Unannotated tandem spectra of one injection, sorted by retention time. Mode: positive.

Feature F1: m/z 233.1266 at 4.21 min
86.0964 | 78.7;
105.0708 | 100.0;
148.0878 | 68.7;
165.0700 | 53.7;
181.1108 | 52.5;
192.9462 | 51.2;
205.0703 | 58.7;
211.9396 | 53.7;
215.0697 | 35.0

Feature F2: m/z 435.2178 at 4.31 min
100.0734 | 33.5;
125.0293 | 27.1;
135.1104 | 29.3;
147.0800 | 67.0;
149.0568 | 32.5;
161.0575 | 24.5;
173.0984 | 22.9;
181.0578 | 29.8;
183.0615 | 34.6;
187.0688 | 27.1;
207.0931 | 29.8;
213.1332 | 30.3;
214.1273 | 50.5;
221.1351 | 28.7;
223.1184 | 35.6;
224.1134 | 29.3;
241.1279 | 28.7;
248.1149 | 24.5;
269.1247 | 30.3;
275.1426 | 23.4;
277.1204 | 34.6;
279.1511 | 27.1;
291.1698 | 27.7;
297.1461 | 52.1;
299.1061 | 25.0;
327.0583 | 23.9;
339.1421 | 31.9;
339.1716 | 24.5;
358.1127 | 29.8;
358.1540 | 35.6;
377.2253 | 23.9;
390.2179 | 29.8;
397.2046 | 100.0;
415.2115 | 76.6;
416.2083 | 42.5;
433.2547 | 31.4

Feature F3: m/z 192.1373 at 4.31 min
99.9874 | 5.2;
105.0647 | 22.3;
150.0801 | 3.4;
162.0570 | 15.6;
174.0871 | 14.0;
192.1362 | 100.0

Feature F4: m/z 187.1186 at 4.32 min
127.0930 | 38.2;
145.1084 | 21.3;
159.9649 | 27.1;
163.1167 | 100.0;
163.1691 | 8.9;
169.1211 | 21.8;
171.0034 | 11.6;
181.1268 | 38.2;
182.0208 | 20.0

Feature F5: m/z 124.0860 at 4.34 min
96.0855 | 15.5;
124.0870 | 100.0

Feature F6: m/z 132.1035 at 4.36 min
86.0964 | 15.3;
87.0992 | 8.6;
132.1025 | 100.0

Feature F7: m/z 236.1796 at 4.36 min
86.0956 | 100.0;
107.0827 | 14.3;
115.0709 | 10.4;
126.0281 | 8.4;
159.0648 | 13.9;
159.1193 | 11.0;
236.1834 | 82.0

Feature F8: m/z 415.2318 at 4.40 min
97.1013 | 14.1;
99.0432 | 13.2;
125.0978 | 19.1;
137.0938 | 14.1;
153.0536 | 15.4;
189.1101 | 14.1;
191.0774 | 16.9;
194.1638 | 12.3;
227.1290 | 16.3;
243.1653 | 10.5;
254.2456 | 12.3;
279.1598 | 13.2;
297.0137 | 16.3;
315.1443 | 14.5;
317.0996 | 14.1;
323.1775 | 3.7;
331.2247 | 12.3;
334.0433 | 7.7;
337.1617 | 11.1;
348.9546 | 11.7;
363.2385 | 12.3;
399.1756 | 9.2;
415.2278 | 100.0

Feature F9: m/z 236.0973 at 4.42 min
86.0971 | 100.0;
125.0316 | 45.9;
165.0189 | 44.5;
216.9962 | 37.0;
229.9985 | 38.5

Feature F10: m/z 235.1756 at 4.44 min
86.0957 | 100.0;
152.9409 | 16.4;
174.0857 | 13.4;
190.0942 | 15.6;
227.0597 | 23.8

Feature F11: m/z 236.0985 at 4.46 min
86.0967 | 100.0;
87.1008 | 15.0;
139.0754 | 18.0;
183.1170 | 10.0;
195.9913 | 7.5;
201.1548 | 15.7;
211.9745 | 16.8;
212.9989 | 11.8;
227.0636 | 10.5

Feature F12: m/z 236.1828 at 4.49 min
86.0966 | 41.8;
168.9271 | 13.1;
173.0559 | 13.1;
212.9619 | 16.9;
215.0643 | 10.8;
236.1844 | 100.0

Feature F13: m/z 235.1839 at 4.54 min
86.0962 | 13.0;
87.0987 | 3.5;
135.1015 | 1.3;
210.9554 | 3.6;
235.1812 | 100.0

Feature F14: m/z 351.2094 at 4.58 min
121.1025 | 25.8;
136.0432 | 15.8;
147.0467 | 21.9;
180.0203 | 20.6;
189.1137 | 9.0;
221.2202 | 11.0;
239.0717 | 19.7;
245.0631 | 20.3;
267.1750 | 15.5;
269.9302 | 17.1;
277.1808 | 15.8;
308.1465 | 17.4;
335.2596 | 14.2;
335.3331 | 14.5;
349.1749 | 14.2;
351.2131 | 100.0

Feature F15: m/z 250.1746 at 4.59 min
95.0847 | 19.5;
115.9595 | 28.1;
125.0279 | 19.0;
239.0530 | 23.4;
250.1777 | 100.0

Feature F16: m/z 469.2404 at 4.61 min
93.0720 | 13.7;
119.0452 | 24.9;
139.0398 | 33.2;
140.0638 | 14.5;
163.0384 | 22.8;
165.1235 | 14.5;
207.9338 | 7.9;
215.1310 | 17.0;
219.0912 | 14.1;
237.0784 | 24.1;
244.9094 | 15.8;
258.0517 | 14.9;
277.1635 | 26.6;
279.1635 | 18.3;
282.1626 | 12.0;
287.9651 | 27.8;
295.1673 | 19.1;
295.2930 | 22.8;
297.1804 | 14.9;
308.1684 | 11.6;
311.1375 | 14.9;
313.1606 | 16.2;
367.4077 | 7.5;
370.2240 | 15.4;
378.2546 | 18.3;
385.1233 | 26.1;
408.9887 | 14.9;
422.0211 | 16.6;
425.2534 | 14.5;
433.2564 | 19.1;
439.2290 | 22.0;
446.1541 | 17.4;
467.2209 | 100.0;
467.2637 | 13.3;
467.2967 | 10.0

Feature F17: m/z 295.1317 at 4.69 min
121.0703 | 6.2;
135.9926 | 12.3;
140.0665 | 10.8;
158.0788 | 8.8;
160.0637 | 12.9;
165.0660 | 8.1;
171.1389 | 9.4;
182.0627 | 9.1;
197.0265 | 9.9;
210.0786 | 11.6;
211.0753 | 100.0;
212.0775 | 30.7;
219.0832 | 13.2;
219.1257 | 7.8;
237.0921 | 15.7;
250.9297 | 4.6;
251.1924 | 7.0;
252.0635 | 7.2;
253.0808 | 7.6;
253.1186 | 7.9;
255.2381 | 7.6;
261.1071 | 4.3;
272.9874 | 6.5;
273.0568 | 7.8;
277.1417 | 12.9;
277.1805 | 9.6;
279.1452 | 7.6;
279.7732 | 3.3;
293.1380 | 8.1;
293.2220 | 12.5

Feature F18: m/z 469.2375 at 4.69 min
121.1023 | 56.9;
123.1155 | 32.7;
126.1455 | 17.2;
128.0706 | 60.3;
175.0786 | 31.9;
181.0451 | 14.6;
213.0884 | 50.9;
225.0874 | 100.0;
244.9908 | 30.2;
257.1105 | 44.8;
271.0949 | 44.0;
273.1409 | 25.9;
274.9773 | 39.6;
290.9568 | 45.7;
296.2020 | 45.7;
314.7822 | 26.7;
317.1752 | 29.3;
330.8746 | 44.8;
347.4134 | 12.9;
383.2124 | 42.2;
392.1110 | 69.8;
417.2720 | 32.7;
436.2465 | 54.3;
449.2401 | 29.3;
449.2783 | 40.5;
452.2383 | 23.3;
467.2578 | 33.6;
467.3006 | 27.6

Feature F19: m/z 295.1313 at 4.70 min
138.0976 | 8.9;
155.0438 | 9.6;
165.0681 | 7.6;
168.1157 | 9.2;
177.1625 | 7.8;
183.0788 | 14.6;
193.0715 | 8.1;
201.1855 | 7.9;
211.0772 | 100.0;
223.0758 | 5.3;
237.0965 | 4.5;
253.2945 | 3.7;
254.0855 | 5.3;
267.1194 | 7.5;
277.1158 | 3.9;
277.1741 | 7.5;
279.1270 | 9.2;
279.1764 | 8.4;
293.1057 | 3.4;
293.1735 | 5.6

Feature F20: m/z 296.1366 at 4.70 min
150.0563 | 12.7;
157.0970 | 13.2;
160.0841 | 6.0;
168.8934 | 5.7;
169.1716 | 4.7;
171.1327 | 45.6;
182.9227 | 11.4;
185.0918 | 9.3;
211.0731 | 100.0;
212.0761 | 33.4;
212.1395 | 11.9;
217.0711 | 10.4;
219.0307 | 15.8;
225.0943 | 10.9;
231.0812 | 8.8;
237.0893 | 17.4;
253.0817 | 11.7;
254.2461 | 8.8;
255.2313 | 14.0;
257.2440 | 9.6;
279.2388 | 10.6

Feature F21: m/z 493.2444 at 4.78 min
144.1109 | 68.6;
159.1164 | 62.7;
177.1131 | 66.2;
183.1391 | 74.7;
210.0422 | 36.1;
212.0344 | 74.7;
216.1312 | 67.4;
233.1244 | 71.1;
245.1387 | 60.2;
250.1095 | 62.7;
267.1194 | 72.3;
271.0616 | 59.0;
279.1305 | 73.5;
287.1527 | 38.5;
307.1495 | 60.2;
317.1759 | 31.3;
335.2517 | 60.2;
354.7280 | 100.0;
359.2568 | 72.3;
386.2392 | 55.4;
391.2056 | 18.1;
416.1515 | 69.8;
423.1961 | 43.4;
435.2356 | 63.9;
457.2485 | 43.4;
469.1924 | 78.3;
471.1356 | 57.8;
473.3601 | 56.6;
475.2265 | 60.2;
475.2953 | 49.4;
490.1299 | 37.3;
490.3158 | 57.8;
491.1046 | 53.0;
491.2388 | 50.6;
491.3077 | 47.0

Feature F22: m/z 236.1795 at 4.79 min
86.0969 | 40.3;
87.0962 | 7.7;
139.0757 | 8.0;
212.9529 | 5.6;
213.9662 | 11.0;
219.0951 | 8.4;
236.1806 | 100.0

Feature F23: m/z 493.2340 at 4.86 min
107.0840 | 14.4;
137.0577 | 14.2;
141.0927 | 4.0;
189.1331 | 16.0;
193.1160 | 12.6;
209.1369 | 5.1;
234.8694 | 15.0;
261.1454 | 8.3;
315.1253 | 15.2;
319.0389 | 10.4;
327.2263 | 17.9;
331.1608 | 10.4;
341.1969 | 10.4;
380.2213 | 19.0;
381.2172 | 10.2;
388.8676 | 13.9;
395.2854 | 10.2;
421.2536 | 8.3;
428.1708 | 13.4;
473.3817 | 19.0;
489.3161 | 6.1;
490.2950 | 9.4;
491.2696 | 31.3;
491.3152 | 19.5;
493.2397 | 100.0

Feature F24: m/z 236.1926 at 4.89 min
86.0935 | 100.0;
125.0284 | 58.2;
170.9918 | 28.8;
194.9358 | 26.1;
207.0587 | 32.0

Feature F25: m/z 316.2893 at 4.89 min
106.0528 | 4.0;
107.0738 | 9.4;
109.1018 | 5.8;
112.0789 | 9.4;
144.1012 | 5.9;
207.1397 | 7.4;
233.0253 | 7.5;
250.2557 | 34.6;
251.0700 | 3.6;
251.2541 | 4.7;
262.2485 | 11.7;
263.2364 | 7.2;
278.2497 | 16.5;
279.2612 | 5.7;
280.2631 | 100.0;
281.2404 | 4.8;
281.2672 | 19.2;
282.2679 | 5.9;
293.1760 | 5.6;
298.2173 | 6.4;
298.2806 | 31.7;
314.1711 | 3.4;
316.2911 | 20.4

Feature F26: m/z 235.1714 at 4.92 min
86.0981 | 100.0;
125.0321 | 14.6;
212.9503 | 16.3

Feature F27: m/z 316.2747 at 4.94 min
123.1164 | 3.7;
197.1877 | 8.4;
250.2511 | 9.8;
262.2534 | 7.2;
263.2319 | 4.2;
278.2490 | 5.4;
280.2635 | 100.0;
281.2689 | 13.6;
298.2716 | 17.1;
299.2802 | 6.8

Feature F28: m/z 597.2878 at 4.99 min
82.9440 | 13.5;
99.0461 | 20.3;
123.0769 | 15.0;
131.0788 | 11.2;
163.1149 | 15.6;
177.0857 | 19.7;
203.0870 | 17.1;
265.2033 | 18.2;
267.0840 | 10.3;
272.8662 | 13.2;
280.1329 | 14.4;
286.8203 | 16.2;
289.0086 | 8.5;
299.1751 | 15.3;
352.1583 | 10.9;
363.1696 | 11.8;
370.2169 | 14.7;
376.9288 | 4.4;
391.3285 | 15.9;
403.2181 | 14.4;
409.1821 | 21.8;
410.1917 | 9.1;
429.2471 | 14.1;
448.2434 | 9.7;
459.9425 | 8.2;
525.0286 | 12.4;
556.3392 | 8.2;
576.2800 | 13.5;
579.2970 | 9.4;
581.4106 | 8.2;
594.2641 | 9.4;
595.3396 | 20.9;
597.2964 | 100.0

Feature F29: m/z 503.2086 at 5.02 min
165.1307 | 7.6;
165.8905 | 5.0;
167.0768 | 15.5;
176.0767 | 18.7;
178.0763 | 24.5;
179.0656 | 20.1;
187.0806 | 29.9;
195.0699 | 21.9;
223.0302 | 14.4;
246.0974 | 11.9;
251.0636 | 18.7;
261.1476 | 12.2;
263.1436 | 11.5;
263.1686 | 17.3;
264.1161 | 17.6;
265.1285 | 33.8;
275.1079 | 14.7;
277.1241 | 21.6;
279.1444 | 11.5;
287.1011 | 21.6;
293.1145 | 28.4;
295.0205 | 13.3;
315.1850 | 20.1;
331.1844 | 9.7;
351.0966 | 14.4;
430.1887 | 21.9;
445.3018 | 17.3;
449.1949 | 12.2;
453.1715 | 10.4;
483.3010 | 10.1;
485.2019 | 9.7;
485.3146 | 17.3;
486.2990 | 14.4;
500.2708 | 11.2;
501.2789 | 15.8;
503.2052 | 100.0

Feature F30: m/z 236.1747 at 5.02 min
86.0982 | 100.0;
87.1003 | 26.3;
212.9498 | 17.8

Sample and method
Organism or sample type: Homo sapiens
Acquired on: maXis
Preparation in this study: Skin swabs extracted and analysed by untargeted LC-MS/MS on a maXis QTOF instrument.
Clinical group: psoriasis
Material: skin swab
Data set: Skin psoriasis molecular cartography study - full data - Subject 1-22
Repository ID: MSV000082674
